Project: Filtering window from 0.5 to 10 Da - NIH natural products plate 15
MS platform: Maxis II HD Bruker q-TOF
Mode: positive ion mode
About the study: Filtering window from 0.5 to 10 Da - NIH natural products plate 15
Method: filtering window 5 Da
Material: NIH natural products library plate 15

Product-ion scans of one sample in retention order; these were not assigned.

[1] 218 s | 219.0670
83.051 (69); 89.940 (188); 90.946 (159); 118.940 (144); 134.960 (500); 136.902 (75); 137.096 (153); 138.951 (99); 138.966 (98); 139.002 (242); 140.995 (76); 147.038 (133); 148.000 (70); 150.958 (143); 152.965 (330); 157.011 (139); 157.052 (95); 158.076 (70); 159.010 (638); 159.038 (101); 165.085 (72); 168.059 (85); 174.070 (82); 178.118 (144); 178.946 (999); 180.952 (140); 180.988 (100); 190.074 (196); 196.954 (686); 197.959 (99); 199.005 (112); 200.993 (88); 217.016 (372); 217.066 (127); 217.105 (968); 219.066 (601)

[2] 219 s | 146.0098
79.020 (65); 84.958 (215); 99.045 (75); 102.973 (38); 104.008 (97); 105.982 (162); 107.001 (57); 107.090 (33); 108.030 (34); 114.985 (193); 116.005 (645); 116.027 (36); 117.013 (43); 119.039 (34); 122.017 (149); 122.996 (67); 123.013 (51); 123.990 (999); 124.012 (128); 124.989 (107); 125.012 (290); 125.985 (49); 126.005 (54); 126.949 (40); 128.951 (38); 128.990 (35); 130.007 (131); 130.964 (75); 132.051 (54); 132.999 (92); 134.925 (107); 138.919 (34)

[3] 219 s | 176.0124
79.022 (22); 91.052 (23); 95.084 (15); 97.995 (27); 101.003 (999); 101.024 (27); 103.055 (16); 107.000 (122); 108.994 (13); 111.081 (16); 116.005 (777); 117.003 (67); 118.000 (18); 119.051 (70); 125.010 (321); 126.009 (67); 128.954 (16); 129.091 (55); 131.049 (17); 135.043 (23); 137.001 (158); 138.000 (64); 138.998 (20); 145.030 (51); 146.007 (850); 147.006 (104); 148.002 (30); 149.061 (30); 155.976 (14); 157.086 (19); 158.002 (46); 159.045 (308); 160.051 (24); 162.033 (13); 163.035 (40); 176.012 (13)

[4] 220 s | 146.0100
63.997 (41); 79.020 (215); 81.034 (39); 84.958 (170); 87.023 (58); 91.053 (92); 97.010 (40); 99.045 (56); 104.010 (79); 105.033 (111); 106.994 (104); 107.949 (62); 111.962 (39); 114.018 (42); 114.982 (79); 116.005 (623); 117.006 (43); 119.049 (301); 120.055 (60); 122.018 (225); 122.993 (103); 123.990 (999); 124.992 (236); 125.012 (327); 126.011 (43); 127.004 (112); 129.044 (41); 130.007 (42); 134.919 (197); 137.001 (57); 137.977 (46); 140.991 (51); 144.076 (89); 146.009 (250)

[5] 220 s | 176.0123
89.037 (16); 91.054 (18); 97.994 (48); 98.994 (13); 101.003 (999); 106.999 (118); 107.998 (19); 108.993 (12); 116.005 (620); 116.975 (16); 117.005 (40); 118.001 (21); 119.013 (12); 119.050 (71); 121.105 (11); 125.011 (300); 126.009 (66); 129.005 (11); 129.091 (15); 133.067 (10); 134.955 (20); 137.002 (215); 138.002 (30); 145.030 (15); 146.007 (697); 147.006 (119); 148.009 (19); 149.059 (30); 150.006 (11); 155.016 (13); 157.082 (13); 158.008 (59); 158.966 (30); 159.042 (36); 160.044 (14)

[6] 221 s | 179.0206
84.960 (29); 91.057 (11); 101.003 (999); 102.005 (41); 102.998 (78); 116.006 (40); 117.004 (28); 119.049 (45); 125.009 (24); 126.009 (18); 135.044 (12); 137.999 (14); 140.012 (14); 146.005 (19); 147.004 (35); 148.004 (21); 156.007 (26); 158.957 (13); 159.042 (14); 162.974 (32); 163.039 (154); 163.076 (17); 164.039 (11); 176.972 (17); 177.055 (41); 179.023 (24)

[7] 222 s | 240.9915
70.078 (22); 72.939 (19); 79.025 (39); 84.960 (225); 97.027 (24); 123.080 (21); 150.059 (20); 162.974 (999); 163.076 (43); 164.107 (353); 164.968 (49); 165.053 (37); 165.113 (63); 175.039 (23); 177.051 (36); 177.094 (28); 178.948 (20); 180.983 (642); 181.068 (27); 181.086 (21); 181.986 (45); 189.988 (23); 192.102 (459); 193.105 (87); 198.994 (109); 204.105 (58); 210.114 (59); 219.029 (36); 220.024 (24); 221.035 (175); 221.149 (23); 223.095 (66); 224.126 (163); 224.158 (26); 239.087 (61); 239.133 (28)

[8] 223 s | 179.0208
84.960 (21); 101.003 (999); 102.006 (20); 102.999 (51); 116.005 (17); 117.002 (20); 119.048 (40); 134.958 (15); 140.007 (12); 146.008 (14); 147.004 (34); 148.002 (11); 156.008 (25); 159.006 (14); 162.973 (27); 163.039 (140); 176.970 (17); 177.055 (18)

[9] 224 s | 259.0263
89.939 (18); 101.001 (15); 127.074 (15); 134.957 (27); 147.046 (13); 150.952 (11); 178.946 (126); 179.068 (38); 179.946 (13); 179.961 (15); 196.955 (73); 197.963 (14); 215.985 (14); 240.120 (12); 241.011 (999); 242.016 (142); 243.025 (11); 257.250 (21); 259.022 (37)

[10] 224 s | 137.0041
79.023 (399); 89.983 (18); 95.018 (51); 97.994 (73); 98.990 (18); 99.993 (17); 100.046 (16); 104.014 (14); 106.999 (158); 107.989 (32); 108.974 (16); 111.046 (15); 111.082 (13); 114.973 (14); 116.005 (999); 116.966 (103); 117.002 (70); 117.995 (15); 118.021 (18); 120.046 (40); 123.992 (38); 124.015 (16); 124.987 (25); 125.010 (538); 125.032 (51); 126.009 (44); 129.006 (37); 135.047 (78)

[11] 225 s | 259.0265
101.001 (20); 117.089 (12); 134.957 (37); 163.024 (11); 178.945 (232); 179.069 (29); 179.110 (12); 179.944 (39); 180.098 (15); 180.946 (20); 181.082 (20); 189.092 (15); 196.958 (134); 208.096 (12); 218.067 (11); 240.117 (15); 241.010 (999); 241.118 (21); 242.016 (138); 243.023 (44); 257.135 (22); 257.161 (10); 257.246 (19); 259.027 (35)

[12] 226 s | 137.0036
46.031 (12); 61.039 (18); 72.939 (15); 78.995 (28); 79.021 (401); 80.024 (28); 86.003 (24); 95.008 (19); 97.078 (14); 97.996 (79); 99.991 (17); 101.015 (13); 105.111 (13); 105.930 (12); 107.000 (136); 107.085 (12); 107.998 (20); 112.014 (13); 116.005 (999); 116.964 (30); 117.003 (107); 117.991 (24); 118.069 (12); 119.999 (30); 121.974 (26); 123.992 (34); 125.012 (561); 126.012 (34); 129.005 (22); 133.003 (15); 134.014 (16); 134.979 (12); 135.078 (31); 135.116 (57); 137.001 (15)

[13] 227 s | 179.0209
89.038 (21); 91.054 (13); 101.003 (999); 102.006 (29); 102.998 (51); 116.004 (30); 117.002 (23); 117.033 (63); 118.000 (11); 119.049 (47); 126.006 (20); 134.036 (23); 134.956 (11); 135.044 (11); 138.000 (15); 145.028 (67); 146.006 (12); 147.004 (48); 149.060 (107); 150.062 (13); 157.975 (11); 158.958 (15); 162.974 (24); 163.039 (160); 164.042 (11); 176.970 (17); 177.055 (467); 179.020 (11)

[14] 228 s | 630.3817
70.065 (23); 86.097 (201); 114.056 (16); 177.053 (37); 183.150 (94); 184.154 (15); 211.144 (138); 212.150 (22); 296.201 (14); 307.147 (12); 324.228 (999); 325.230 (217); 326.231 (25); 409.278 (57); 410.280 (16); 420.233 (23)

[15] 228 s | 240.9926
84.960 (187); 84.982 (45); 93.034 (38); 95.084 (62); 105.035 (49); 109.102 (46); 118.116 (32); 119.086 (37); 135.120 (36); 141.096 (32); 146.006 (53); 149.060 (73); 161.135 (34); 162.974 (999); 163.001 (36); 163.037 (43); 163.071 (52); 163.992 (36); 164.971 (153); 165.053 (36); 177.056 (333); 177.094 (54); 180.983 (680); 181.091 (40); 181.987 (90); 182.979 (108); 185.987 (44); 190.861 (36); 195.067 (56); 198.994 (272); 205.098 (35); 207.065 (40); 207.176 (35); 221.045 (96); 239.092 (49); 239.133 (78)

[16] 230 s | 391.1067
119.088 (63); 133.102 (32); 135.117 (45); 145.031 (20); 149.022 (44); 149.063 (23); 163.144 (33); 169.042 (31); 175.148 (116); 176.152 (21); 177.055 (999); 178.059 (226); 179.031 (52); 193.159 (109); 194.166 (23); 197.041 (620); 197.081 (36); 198.044 (64); 199.037 (204); 211.169 (114); 215.053 (541); 217.053 (46); 229.180 (50); 269.051 (21); 271.050 (24); 301.094 (21); 345.095 (74); 355.071 (31); 373.088 (486); 374.097 (74); 375.092 (33)

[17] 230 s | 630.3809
70.065 (19); 86.097 (176); 177.054 (104); 178.058 (10); 183.149 (86); 184.151 (16); 211.143 (92); 212.145 (17); 217.813 (11); 243.025 (35); 244.033 (14); 261.030 (12); 263.060 (18); 263.088 (16); 265.110 (17); 296.198 (13); 308.151 (15); 324.227 (999); 324.284 (15); 325.230 (127); 326.230 (19); 391.104 (35); 392.097 (21); 409.282 (72); 410.314 (11)

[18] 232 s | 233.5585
69.068 (85); 88.974 (85); 91.056 (82); 114.136 (83); 119.021 (126); 127.039 (99); 129.035 (79); 139.077 (84); 147.078 (446); 150.955 (363); 157.054 (210); 157.095 (79); 158.023 (170); 158.174 (99); 162.040 (96); 163.079 (176); 165.092 (999); 166.098 (121); 168.962 (83); 170.952 (82); 175.062 (89); 176.969 (229); 177.055 (804); 182.021 (85); 183.995 (80); 191.986 (80); 195.017 (85); 203.036 (104); 207.122 (80); 210.950 (80); 217.110 (129); 228.966 (503); 231.019 (160); 231.054 (159); 231.157 (114)

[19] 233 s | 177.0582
89.038 (13); 91.056 (12); 101.003 (999); 102.005 (22); 107.000 (25); 116.005 (175); 117.005 (13); 117.033 (18); 119.049 (80); 125.009 (49); 128.951 (11); 129.041 (11); 134.956 (10); 134.979 (13); 135.043 (14); 137.002 (22); 145.030 (68); 146.007 (127); 147.007 (30); 149.058 (61); 150.035 (45); 150.062 (12); 158.003 (16); 159.039 (85); 163.041 (83); 165.096 (11); 177.055 (503)

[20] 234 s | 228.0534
79.021 (19); 116.005 (65); 116.970 (15); 129.038 (49); 134.978 (163); 141.028 (77); 146.009 (30); 147.081 (107); 148.087 (19); 150.035 (479); 150.952 (88); 151.037 (19); 152.991 (46); 159.040 (999); 160.039 (65); 161.036 (29); 165.090 (338); 166.097 (29); 168.961 (46); 171.000 (21); 180.037 (354); 181.037 (74); 186.958 (33); 189.042 (82); 194.985 (22); 201.053 (18); 204.963 (40); 209.012 (15); 209.045 (101); 210.954 (32); 210.986 (30); 212.991 (208); 213.023 (19); 213.997 (31); 214.989 (29); 226.111 (39)

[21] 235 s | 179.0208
101.003 (999); 102.006 (24); 102.998 (51); 116.007 (18); 117.032 (10); 118.003 (13); 119.050 (48); 125.011 (13); 138.005 (10); 145.030 (29); 146.011 (10); 147.003 (23); 149.060 (18); 150.035 (36); 157.011 (10); 158.960 (10); 159.040 (70); 160.042 (11); 162.975 (29); 163.039 (100); 176.970 (12); 177.055 (152)

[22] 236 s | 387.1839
136.975 (203); 137.091 (56); 148.123 (67); 149.094 (62); 154.983 (122); 166.090 (80); 170.955 (69); 173.131 (71); 177.054 (82); 189.124 (79); 192.146 (58); 205.084 (999); 206.087 (175); 209.156 (93); 214.990 (207); 217.070 (271); 228.980 (101); 230.960 (152); 230.996 (73); 232.957 (131); 233.003 (82); 233.039 (52); 235.001 (54); 246.110 (53); 246.998 (99); 248.969 (239); 248.990 (135); 266.979 (121); 267.993 (52); 307.009 (59); 308.970 (146); 309.060 (52); 310.985 (55); 325.001 (57); 326.986 (165); 385.198 (111)

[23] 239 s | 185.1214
69.036 (34); 72.939 (28); 79.055 (30); 81.067 (24); 83.086 (125); 85.065 (38); 93.069 (581); 94.073 (44); 97.065 (33); 97.967 (32); 107.084 (26); 111.080 (999); 112.084 (86); 113.963 (43); 121.100 (327); 123.992 (39); 125.058 (150); 127.093 (58); 131.084 (25); 131.975 (34); 133.102 (35); 139.111 (81); 141.958 (184); 142.962 (30); 143.070 (105); 144.989 (42); 145.104 (57); 149.097 (150); 151.114 (27); 159.969 (109); 161.974 (43); 163.116 (100); 165.091 (29); 167.106 (523); 168.108 (35); 169.123 (25)

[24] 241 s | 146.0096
62.019 (57); 78.013 (86); 79.020 (94); 79.053 (64); 83.102 (47); 84.958 (174); 85.033 (78); 89.026 (52); 100.112 (66); 103.051 (52); 104.009 (177); 105.035 (46); 106.999 (45); 109.026 (53); 113.992 (64); 114.986 (184); 116.006 (422); 117.003 (65); 118.071 (48); 118.942 (44); 122.019 (265); 122.994 (68); 123.024 (63); 123.991 (999); 124.015 (78); 124.989 (106); 125.009 (303); 125.989 (66); 128.948 (72); 130.006 (192); 133.985 (74); 133.994 (103); 134.918 (94); 136.000 (73); 144.101 (102)

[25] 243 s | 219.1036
77.083 (79); 89.939 (85); 96.092 (84); 118.921 (98); 131.049 (999); 134.957 (517); 134.982 (103); 143.032 (95); 143.074 (214); 147.116 (270); 152.965 (85); 157.016 (108); 159.008 (290); 159.026 (125); 160.076 (109); 161.057 (94); 162.972 (91); 167.076 (115); 167.104 (138); 173.097 (926); 174.098 (213); 176.953 (198); 177.054 (203); 178.128 (113); 178.946 (818); 179.943 (83); 180.936 (172); 180.945 (212); 180.988 (182); 189.058 (101); 196.955 (602); 203.176 (80); 217.010 (213); 217.044 (121); 217.105 (747); 217.137 (78)

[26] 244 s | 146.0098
62.019 (47); 79.022 (77); 84.961 (191); 98.985 (30); 99.044 (57); 104.010 (110); 105.066 (78); 105.977 (46); 107.000 (57); 114.988 (88); 115.077 (44); 116.006 (476); 122.021 (154); 122.993 (35); 123.992 (999); 124.986 (77); 125.011 (134); 125.994 (33); 130.008 (83); 133.000 (52); 134.000 (62); 134.920 (74); 137.004 (34); 144.065 (69); 144.081 (52)

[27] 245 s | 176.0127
58.069 (13); 97.995 (34); 100.975 (12); 101.004 (999); 107.000 (116); 107.994 (11); 113.969 (13); 116.005 (512); 116.976 (10); 117.004 (77); 117.998 (17); 119.049 (98); 125.011 (249); 126.008 (31); 133.065 (22); 133.105 (11); 136.940 (12); 137.001 (143); 140.005 (14); 145.028 (38); 146.007 (682); 146.055 (13); 147.006 (96); 147.042 (18); 148.003 (29); 149.053 (26); 149.074 (15); 153.961 (13); 154.032 (14); 155.011 (16); 156.053 (12); 158.001 (49); 158.961 (13); 161.049 (15); 163.042 (13); 176.014 (13)

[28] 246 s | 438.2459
112.114 (28); 119.048 (46); 129.140 (43); 146.164 (58); 147.044 (838); 148.047 (92); 155.118 (21); 172.140 (30); 203.120 (19); 204.102 (999); 205.106 (113); 218.118 (91); 221.126 (28); 222.127 (12); 274.194 (24); 275.175 (120); 276.181 (15); 292.202 (797); 293.206 (181); 294.215 (12); 305.113 (23); 318.185 (23); 319.184 (13); 373.177 (42); 419.180 (27); 420.219 (16); 421.204 (34); 422.212 (15)

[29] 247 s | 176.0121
91.059 (20); 96.020 (12); 97.995 (31); 98.060 (11); 101.003 (999); 106.999 (97); 108.998 (31); 116.005 (844); 117.002 (57); 118.001 (28); 119.051 (58); 125.011 (293); 126.009 (50); 127.007 (19); 128.007 (15); 128.963 (12); 131.045 (12); 134.957 (22); 137.004 (183); 138.004 (16); 138.991 (15); 140.033 (19); 145.027 (33); 146.007 (722); 146.962 (18); 147.004 (75); 147.047 (21); 148.005 (27); 149.063 (13); 153.963 (12); 155.044 (11); 158.003 (33); 158.955 (13); 161.046 (50); 174.133 (21); 176.010 (15)

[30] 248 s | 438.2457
119.046 (12); 129.140 (19); 146.164 (6); 147.017 (8); 147.044 (245); 147.171 (6); 148.049 (23); 172.144 (13); 197.081 (9); 204.102 (339); 205.108 (44); 218.119 (28); 221.129 (16); 225.111 (7); 275.175 (50); 276.175 (7); 292.202 (307); 293.203 (42); 294.201 (8); 299.040 (6); 300.997 (6); 305.107 (15); 306.112 (6); 318.169 (5); 373.173 (71); 374.176 (35); 419.179 (51); 420.192 (13); 420.221 (8); 421.203 (16); 422.225 (10); 438.239 (999)

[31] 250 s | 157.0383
79.022 (999); 80.025 (47); 81.018 (93); 106.994 (74); 113.962 (13); 116.005 (125); 116.978 (16); 125.010 (68); 137.002 (35); 141.957 (14); 146.007 (118); 147.003 (13)

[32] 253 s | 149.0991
107.049 (999); 108.053 (109); 123.992 (46); 130.009 (11); 132.004 (20); 149.096 (141)

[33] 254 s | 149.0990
107.049 (999); 108.053 (108); 109.056 (10); 149.096 (163)

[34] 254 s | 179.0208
79.022 (20); 89.044 (13); 91.053 (10); 101.003 (999); 102.005 (46); 102.999 (38); 107.051 (24); 116.004 (11); 117.002 (21); 117.031 (13); 119.016 (19); 119.048 (54); 125.008 (10); 128.953 (11); 134.954 (16); 134.980 (11); 135.043 (16); 140.013 (14); 145.032 (42); 146.007 (32); 146.030 (11); 147.006 (10); 149.057 (27); 151.044 (28); 157.052 (11); 160.041 (18); 161.055 (21); 162.973 (28); 163.038 (91); 164.043 (10); 176.968 (21); 177.054 (207)

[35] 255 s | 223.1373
79.022 (50); 81.074 (35); 90.946 (28); 97.064 (41); 107.047 (81); 111.081 (30); 119.088 (38); 121.066 (56); 123.043 (147); 135.076 (27); 137.059 (65); 139.075 (98); 141.957 (82); 146.054 (33); 148.055 (32); 149.060 (297); 150.064 (27); 151.043 (28); 159.116 (82); 161.061 (35); 163.034 (41); 163.066 (42); 165.056 (84); 167.070 (999); 168.071 (71); 177.126 (29); 178.127 (46); 179.108 (50); 180.047 (29); 180.945 (35); 181.086 (26); 187.112 (28); 200.973 (31); 201.069 (41); 205.125 (111); 221.115 (300)

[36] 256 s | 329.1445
121.065 (93); 123.043 (163); 131.050 (57); 145.065 (111); 146.069 (12); 149.060 (516); 150.063 (42); 151.072 (20); 153.020 (20); 163.075 (999); 164.080 (177); 165.055 (14); 165.086 (14); 188.924 (29); 189.090 (11); 193.086 (12); 207.103 (25); 248.926 (25); 311.128 (40)

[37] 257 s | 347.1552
103.053 (32); 121.066 (33); 123.044 (999); 124.048 (99); 131.049 (192); 132.056 (21); 137.061 (53); 145.066 (45); 149.060 (979); 150.064 (96); 151.075 (41); 153.019 (15); 163.075 (350); 164.079 (43); 165.055 (296); 166.058 (22); 175.075 (53); 189.087 (23); 193.086 (70); 194.092 (19); 201.092 (14); 206.120 (23); 207.101 (101); 208.108 (21); 311.125 (25); 314.142 (20); 329.139 (20); 330.140 (14); 345.189 (72)

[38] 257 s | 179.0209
84.960 (22); 91.054 (17); 101.003 (999); 102.009 (40); 102.999 (71); 116.005 (33); 117.004 (25); 119.013 (19); 119.049 (53); 121.100 (12); 123.046 (13); 125.009 (12); 127.013 (10); 133.065 (24); 134.958 (21); 145.028 (15); 147.007 (52); 161.062 (12); 162.971 (40); 163.040 (106); 163.072 (18); 176.967 (31); 177.054 (79); 177.076 (12)

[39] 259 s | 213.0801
95.087 (48); 105.035 (61); 116.002 (37); 119.083 (31); 121.063 (56); 123.079 (82); 125.984 (84); 133.077 (46); 135.077 (27); 137.003 (28); 138.999 (30); 143.995 (26); 146.007 (120); 149.060 (87); 150.067 (27); 151.080 (64); 151.106 (47); 152.886 (24); 153.089 (66); 156.978 (34); 161.093 (37); 167.078 (24); 170.916 (38); 176.008 (24); 177.165 (117); 181.049 (57); 182.937 (25); 191.084 (28); 193.089 (34); 195.014 (25); 195.065 (999); 196.067 (118); 196.128 (31); 197.114 (32); 211.091 (73); 211.141 (31)

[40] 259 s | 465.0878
81.070 (56); 129.107 (62); 135.079 (55); 139.048 (121); 147.044 (109); 162.067 (56); 169.133 (65); 171.126 (48); 187.093 (58); 209.077 (82); 211.061 (106); 223.049 (59); 230.885 (84); 247.272 (52); 267.112 (52); 296.092 (50); 297.071 (79); 301.038 (55); 302.171 (53); 303.050 (678); 303.096 (67); 304.057 (119); 305.064 (999); 308.143 (53); 308.898 (74); 308.963 (72); 308.984 (83); 313.035 (92); 326.906 (58); 331.104 (52); 363.072 (64); 387.169 (64); 388.117 (58); 389.191 (63); 396.836 (49); 425.073 (61)
